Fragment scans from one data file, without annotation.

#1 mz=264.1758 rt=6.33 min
[264.1759, 721]; [165.0711, 999]; [123.0241, 539]; [100.1121, 26]
